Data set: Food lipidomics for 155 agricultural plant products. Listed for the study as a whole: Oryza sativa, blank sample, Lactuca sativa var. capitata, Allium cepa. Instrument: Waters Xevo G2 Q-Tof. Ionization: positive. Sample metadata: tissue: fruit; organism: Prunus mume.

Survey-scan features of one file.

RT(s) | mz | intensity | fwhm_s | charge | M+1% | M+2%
3 | 146.981 | 4.5e2 | 1 | - | - | -
3 | 199.175 | 5.1e2 | 2 | - | - | -
4 | 144.984 | 5.9e2 | 4 | - | - | -
4 | 146.978 | 3.9e2 | 1 | - | - | -
4 | 188.964 | 3.9e2 | 3 | - | - | -
5 | 171.150 | 1.0e3 | 6 | - | - | -
5 | 182.988 | 4.1e2 | 2 | - | - | -
5 | 129.104 | 3.5e2 | 2 | - | - | -
5 | 190.960 | 5.5e2 | 3 | - | - | -
9 | 149.933 | 8.9e2 | 8 | - | - | -
9 | 170.128 | 5.1e2 | 5 | - | - | -
9 | 149.025 | 7.8e2 | 1 | - | - | -
10 | 146.982 | 4.4e2 | 7 | - | - | -
10 | 182.987 | 6.4e2 | 5 | - | - | -
10 | 197.008 | 6.7e2 | 3 | - | - | -
11 | 190.957 | 5.7e2 | 4 | - | - | -
11 | 144.984 | 8.1e2 | 5 | - | - | -
11 | 207.157 | 5.0e2 | 2 | - | - | -
12 | 170.132 | 4.7e2 | 2 | - | - | -
14 | 393.066 | 8.4e2 | 9 | - | - | -
16 | 1330.428 | 1.3e3 | 7 | - | - | -
16 | 1372.434 | 1.3e3 | 9 | - | - | -
16 | 197.083 | 1.0e3 | 12 | - | - | -
16 | 211.099 | 8.9e2 | 6 | - | - | -
16 | 129.056 | 5.3e2 | 11 | - | - | -
16 | 199.170 | 4.2e2 | 11 | - | - | -
16 | 301.126 | 4.2e2 | 11 | - | - | -
18 | 436.214 | 8.4e2 | 8 | - | - | -
18 | 231.048 | 7.4e2 | 11 | - | - | -
18 | 182.980 | 6.4e2 | 13 | - | - | -
18 | 1416.440 | 6.1e2 | 10 | - | - | -
18 | 161.119 | 5.1e2 | 10 | - | - | -
20 | 151.113 | 1.3e3 | 10 | - | - | -
20 | 185.115 | 1.2e3 | 10 | - | - | -
20 | 133.100 | 7.0e2 | 10 | - | - | -
20 | 149.099 | 6.1e2 | 10 | - | - | -
20 | 225.147 | 5.6e2 | 9 | - | - | -
20 | 141.960 | 5.4e2 | 8 | - | - | -
20 | 125.097 | 5.4e2 | 7 | - | - | -
20 | 213.149 | 4.9e2 | 8 | - | - | -
20 | 107.086 | 4.2e2 | 10 | - | - | -
20 | 277.014 | 4.0e2 | 13 | - | - | -
22 | 189.149 | 1.3e3 | 8 | - | - | -
22 | 141.092 | 6.0e2 | 9 | - | - | -
22 | 197.117 | 4.5e2 | 8 | - | - | -
22 | 115.074 | 4.2e2 | 7 | - | - | -
24 | 169.124 | 1.2e3 | 11 | - | - | -
24 | 167.103 | 5.7e2 | 12 | - | - | -
24 | 682.912 | 5.2e2 | 5 | - | - | -
24 | 216.031 | 4.7e2 | 11 | - | - | -
24 | 198.154 | 4.1e2 | 6 | - | - | -
25 | 306.006 | 1.1e3 | 8 | - | - | -
25 | 201.957 | 9.0e2 | 10 | - | - | -
26 | 190.959 | 7.6e2 | 16 | - | - | -
26 | 181.125 | 4.9e2 | 2 | - | - | -
26 | 226.171 | 5.2e2 | 1 | - | - | -
26 | 566.245 | 4.1e2 | 1 | - | - | -
26 | 182.987 | 1.1e3 | 3 | - | - | -
26 | 147.931 | 8.2e2 | 2 | - | - | -
26 | 194.038 | 6.0e2 | 3 | - | - | -
26 | 170.124 | 5.6e2 | 2 | - | - | -
26 | 226.183 | 3.6e2 | 5 | - | - | -
26 | 242.981 | 1.2e3 | 1 | - | - | -
26 | 683.911 | 5.4e2 | 9 | - | - | -
26 | 130.021 | 4.4e2 | 2 | - | - | -
26 | 295.098 | 3.7e2 | 1 | - | - | -
27 | 148.038 | 5.0e2 | 3 | - | - | -
27 | 149.025 | 4.7e2 | 2 | - | - | -
27 | 207.158 | 5.5e2 | 4 | - | - | -
28 | 684.928 | 7.5e2 | 3 | - | - | -
28 | 199.134 | 6.6e2 | 2 | - | - | -
28 | 437.972 | 8.7e2 | 5 | - | - | -
28 | 393.979 | 1.0e3 | 2 | 1 | 19 | -
28 | 170.130 | 7.6e2 | 5 | 1 | 18 | -
29 | 305.972 | 9.0e2 | 3 | - | - | -
29 | 243.983 | 4.6e2 | 2 | - | - | -
29 | 151.118 | 3.4e2 | 4 | - | - | -
29 | 287.982 | 8.3e2 | 6 | - | - | -
29 | 929.852 | 6.6e2 | 1 | - | - | -
29 | 684.915 | 5.0e2 | 4 | - | - | -
29 | 188.954 | 3.9e2 | 4 | - | - | -
29 | 199.179 | 1.1e3 | 6 | - | - | -
29 | 171.148 | 6.1e2 | 1 | - | - | -
29 | 487.342 | 9.8e2 | 2 | - | - | -
29 | 283.178 | 3.3e2 | 2 | - | - | -
30 | 188.959 | 7.0e2 | 8 | - | - | -
30 | 683.915 | 6.5e2 | 6 | - | - | -
30 | 305.999 | 4.9e2 | 3 | - | - | -
30 | 469.331 | 8.5e2 | 3 | - | - | -
30 | 487.333 | 1.2e3 | 4 | - | - | -
30 | 182.991 | 1.0e3 | 2 | - | - | -
30 | 505.353 | 1.0e3 | 3 | - | - | -
30 | 129.104 | 5.7e2 | 2 | - | - | -
30 | 211.064 | 3.7e2 | 3 | - | - | -
31 | 522.385 | 4.6e2 | 2 | - | - | -
31 | 148.034 | 5.0e2 | 4 | - | - | -
31 | 171.133 | 3.7e2 | 1 | - | - | -
31 | 169.138 | 3.3e2 | 1 | - | - | -
31 | 485.315 | 3.4e2 | 3 | - | - | -
31 | 505.339 | 6.8e2 | 2 | - | - | -
32 | 504.340 | 3.3e2 | 3 | - | - | -
32 | 171.063 | 4.6e2 | 1 | - | - | -
32 | 118.088 | 3.6e2 | 2 | - | - | -
32 | 393.986 | 8.8e2 | 2 | - | - | -
32 | 684.927 | 8.1e2 | 4 | - | - | -
32 | 451.320 | 5.5e2 | 3 | - | - | -
33 | 438.980 | 1.4e3 | 14 | - | - | -
33 | 684.943 | 5.7e2 | 2 | - | - | -
33 | 488.343 | 7.2e2 | 2 | - | - | -
33 | 522.379 | 1.1e3 | 10 | - | - | -
33 | 488.350 | 8.8e2 | 2 | - | - | -
33 | 216.028 | 5.2e2 | 2 | - | - | -
33 | 248.160 | 5.3e2 | 2 | - | - | -
33 | 204.136 | 3.9e2 | 2 | - | - | -
33 | 269.174 | 3.8e2 | 2 | - | - | -
34 | 242.985 | 9.0e2 | 6 | - | - | -
34 | 182.986 | 1.4e3 | 7 | - | - | -
34 | 489.355 | 3.7e2 | 4 | - | - | -
34 | 504.350 | 8.1e2 | 2 | - | - | -
34 | 451.331 | 7.4e2 | 1 | - | - | -
34 | 165.067 | 4.4e2 | 2 | - | - | -
35 | 268.188 | 5.8e2 | 1 | - | - | -
35 | 523.381 | 4.8e2 | 6 | - | - | -
35 | 409.030 | 3.8e2 | 2 | - | - | -
35 | 255.157 | 3.9e2 | 2 | - | - | -
35 | 393.984 | 1.2e3 | 2 | - | - | -
35 | 249.208 | 1.0e3 | 5 | - | - | -
36 | 149.932 | 8.8e2 | 4 | - | - | -
36 | 451.313 | 8.4e2 | 2 | - | - | -
36 | 155.974 | 8.3e2 | 2 | - | - | -
36 | 269.199 | 7.3e2 | 1 | - | - | -
36 | 651.397 | 5.8e2 | 3 | - | - | -
36 | 207.167 | 3.4e2 | 2 | - | - | -
36 | 492.885 | 4.9e2 | 2 | - | - | -
36 | 171.068 | 4.3e2 | 4 | - | - | -
36 | 108.902 | 4.0e2 | 2 | - | - | -
36 | 199.172 | 3.5e2 | 2 | - | - | -
36 | 171.147 | 1.0e3 | 8 | - | - | -
36 | 216.035 | 4.3e2 | 2 | - | - | -
36 | 737.836 | 6.4e2 | 2 | - | - | -
36 | 274.277 | 4.3e2 | 3 | - | - | -
36 | 141.957 | 3.3e2 | 2 | - | - | -
37 | 438.973 | 1.2e3 | 4 | - | - | -
37 | 929.878 | 3.7e2 | 3 | - | - | -
37 | 169.130 | 3.4e2 | 2 | - | - | -
37 | 188.966 | 6.2e2 | 2 | - | - | -
37 | 928.857 | 4.2e2 | 5 | - | - | -
38 | 190.957 | 8.0e2 | 5 | - | - | -
38 | 683.927 | 6.8e2 | 3 | - | - | -
38 | 437.973 | 6.8e2 | 6 | - | - | -
38 | 504.339 | 5.5e2 | 4 | - | - | -
38 | 201.956 | 4.3e2 | 3 | - | - | -
38 | 287.976 | 5.9e2 | 2 | - | - | -
38 | 306.003 | 4.5e2 | 7 | - | - | -
39 | 216.030 | 4.5e2 | 2 | - | - | -
39 | 929.866 | 3.6e2 | 4 | 1 | 64 | -
39 | 521.374 | 3.4e2 | 2 | - | - | -
39 | 305.969 | 8.8e2 | 4 | - | - | -
39 | 391.278 | 4.0e2 | 2 | - | - | -
39 | 155.975 | 1.2e3 | 7 | - | - | -
39 | 393.986 | 9.1e2 | 2 | - | - | -
39 | 470.348 | 4.0e2 | 4 | - | - | -
39 | 139.003 | 5.6e2 | 1 | - | - | -
39 | 189.075 | 5.5e2 | 3 | - | - | -
40 | 190.959 | 6.1e2 | 3 | - | - | -
40 | 149.097 | 4.6e2 | 5 | - | - | -
40 | 504.327 | 4.1e2 | 1 | - | - | -
40 | 651.381 | 3.5e2 | 2 | - | - | -
40 | 929.850 | 5.0e2 | 2 | - | - | -
40 | 504.348 | 5.2e2 | 3 | - | - | -
40 | 492.894 | 4.4e2 | 2 | - | - | -
40 | 928.844 | 3.8e2 | 4 | - | - | -
40 | 506.356 | 7.5e2 | 3 | - | - | -
41 | 182.988 | 8.6e2 | 5 | - | - | -
41 | 470.338 | 8.4e2 | 3 | - | - | -
41 | 651.396 | 3.3e2 | 2 | - | - | -
41 | 216.022 | 4.0e2 | 2 | - | - | -
41 | 218.159 | 3.7e2 | 3 | - | - | -
41 | 520.373 | 3.3e2 | 3 | - | - | -
41 | 225.150 | 4.6e2 | 3 | - | - | -
41 | 437.976 | 4.4e2 | 4 | - | - | -
41 | 189.123 | 3.9e2 | 2 | - | - | -
42 | 188.959 | 8.8e2 | 4 | - | - | -
42 | 684.910 | 7.0e2 | 2 | - | - | -
42 | 216.016 | 3.5e2 | 4 | - | - | -
42 | 225.198 | 1.1e3 | 3 | - | - | -
42 | 684.936 | 7.0e2 | 2 | - | - | -
42 | 451.320 | 1.1e3 | 3 | - | - | -
42 | 503.339 | 1.1e3 | 2 | - | - | -
42 | 217.111 | 3.9e2 | 3 | - | - | -
42 | 506.334 | 3.7e2 | 3 | - | - | -
43 | 393.978 | 1.3e3 | 2 | - | - | -
43 | 139.006 | 3.9e2 | 2 | - | - | -
43 | 583.256 | 5.8e2 | 6 | - | - | -
43 | 139.001 | 5.4e2 | 3 | - | - | -
43 | 216.040 | 3.6e2 | 3 | - | - | -
43 | 189.133 | 3.5e2 | 3 | - | - | -
43 | 242.983 | 7.1e2 | 4 | - | - | -
43 | 288.295 | 4.2e2 | 2 | - | - | -
43 | 288.280 | 3.3e2 | 3 | - | - | -
